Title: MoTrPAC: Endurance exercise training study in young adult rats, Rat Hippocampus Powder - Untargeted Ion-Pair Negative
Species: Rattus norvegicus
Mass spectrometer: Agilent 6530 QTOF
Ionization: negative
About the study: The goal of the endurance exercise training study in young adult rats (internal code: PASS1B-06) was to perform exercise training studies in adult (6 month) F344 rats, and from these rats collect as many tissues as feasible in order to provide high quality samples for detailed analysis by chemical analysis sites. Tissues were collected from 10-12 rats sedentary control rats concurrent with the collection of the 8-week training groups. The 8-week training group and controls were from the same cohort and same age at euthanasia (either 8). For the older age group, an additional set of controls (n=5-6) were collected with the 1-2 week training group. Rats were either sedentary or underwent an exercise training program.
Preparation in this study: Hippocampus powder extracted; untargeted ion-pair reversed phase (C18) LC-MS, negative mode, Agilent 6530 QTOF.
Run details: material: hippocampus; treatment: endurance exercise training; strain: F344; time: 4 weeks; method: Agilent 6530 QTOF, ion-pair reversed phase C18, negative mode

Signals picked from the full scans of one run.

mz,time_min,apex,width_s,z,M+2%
891.113,5.25,4.2e3,8,1,-
544.980,5.25,2.5e3,15,-,-
543.021,5.25,1.7e3,15,-,-
913.096,5.25,1.4e3,13,1,-
467.036,5.27,2.3e3,10,-,-
593.950,5.27,1.1e3,12,-,-
333.060,5.37,3.6e3,7,-,-
481.998,5.40,1.5e3,5,-,-
1056.032,5.40,1.4e3,11,1,-
293.048,5.42,2.1e3,7,-,-
135.030,5.43,5.4e3,16,-,-
241.012,5.43,2.0e3,7,-,-
634.000,5.43,1.2e3,6,-,-
431.057,5.50,1.2e3,5,-,-
461.987,5.52,1.5e3,5,-,-
569.064,5.53,3.9e3,5,-,-
517.977,5.53,3.6e3,6,1,-
843.110,5.53,2.4e3,5,-,-
435.959,5.55,4.4e3,9,-,-
469.036,5.55,2.5e3,7,-,-
599.995,5.55,2.5e3,5,-,-
499.966,5.55,2.2e3,7,-,-
369.007,5.55,1.3e3,11,-,-
695.963,5.55,1.3e3,9,-,-
465.065,5.57,3.6e3,7,-,-
447.962,5.57,2.5e3,4,-,-
578.123,5.57,1.7e3,6,-,-
449.974,5.57,1.5e3,5,-,-
417.948,5.58,3.0e3,9,-,-
449.069,5.58,1.3e3,4,-,-
696.970,5.58,1.1e3,4,-,-
347.026,5.60,4.2e3,7,-,-
628.882,5.60,2.2e3,5,-,-
422.927,5.60,1.9e3,7,-,-
304.079,5.60,1.6e3,9,-,-
365.036,5.60,1.4e3,8,-,-
596.943,5.62,2.8e3,8,1,29
399.938,5.62,1.4e3,15,-,-
595.937,5.63,1.8e3,9,-,-
89.025,5.65,1.7e3,6,-,-
645.121,5.65,1.4e3,12,-,-
112.989,5.66,3.6e3,10,-,-
59.015,5.66,1.8e3,5,-,-
523.029,5.66,1.6e3,8,-,-
117.020,5.66,1.3e3,13,-,-
135.031,5.68,5.7e3,8,-,-
99.009,5.68,4.2e3,8,-,-
189.004,5.68,3.1e3,14,-,-
381.032,5.68,2.1e3,9,-,-
115.004,5.68,1.3e3,7,-,-
738.202,5.70,3.5e3,7,1,-
589.107,5.70,2.6e3,8,1,41
584.102,5.70,2.1e3,6,1,-
141.017,5.70,2.0e3,9,-,-
598.100,5.70,1.8e3,5,1,-
1109.306,5.70,1.7e3,7,1,-
689.019,5.70,1.5e3,9,-,-
721.962,5.70,1.3e3,10,-,-
843.039,5.70,1.3e3,6,-,-
145.014,5.70,1.2e3,12,-,-
85.030,5.70,1.2e3,12,-,-
522.087,5.70,1.2e3,6,-,-
1087.325,5.71,5.4e3,6,1,25
142.999,5.71,4.3e3,15,-,-
538.019,5.71,1.9e3,7,1,-
382.032,5.71,1.7e3,9,-,-
782.096,5.71,1.7e3,6,-,-
669.024,5.71,1.5e3,8,-,-
472.132,5.71,1.4e3,7,-,-
462.033,5.73,3.1e3,8,-,-
668.103,5.73,2.6e3,7,1,-
174.016,5.73,2.1e3,13,-,-
690.023,5.73,1.5e3,8,1,-
699.036,5.73,1.1e3,5,-,-
516.008,5.75,2.8e3,10,1,-
496.027,5.75,1.7e3,7,-,-
111.009,5.75,1.5e3,13,-,-
525.042,5.75,1.4e3,6,-,-
575.021,5.75,1.2e3,5,-,-
471.105,5.75,1.2e3,11,-,-
439.044,5.76,3.4e3,9,1,-
498.020,5.76,1.3e3,8,-,-
529.039,5.78,1.5e3,5,-,-
467.039,5.80,1.3e3,4,-,-
663.132,5.81,1.3e3,4,-,-
423.039,5.83,2.2e3,5,-,-
405.029,5.83,1.8e3,5,-,-
1023.977,5.85,3.9e3,8,1,-
57.035,5.85,2.4e3,7,-,-
441.050,5.85,2.0e3,8,-,-
1130.033,5.85,1.3e3,10,1,-
343.028,5.85,1.1e3,5,-,-
965.996,5.85,1.1e3,12,-,-
383.046,5.86,2.9e3,9,-,-
540.117,5.86,2.7e3,4,-,-
767.050,5.86,1.1e3,4,-,-
639.185,5.88,5.9e3,4,-,-
522.107,5.88,5.0e3,4,-,-
102.976,5.88,5.0e3,7,-,-
553.038,5.88,4.0e3,4,-,-
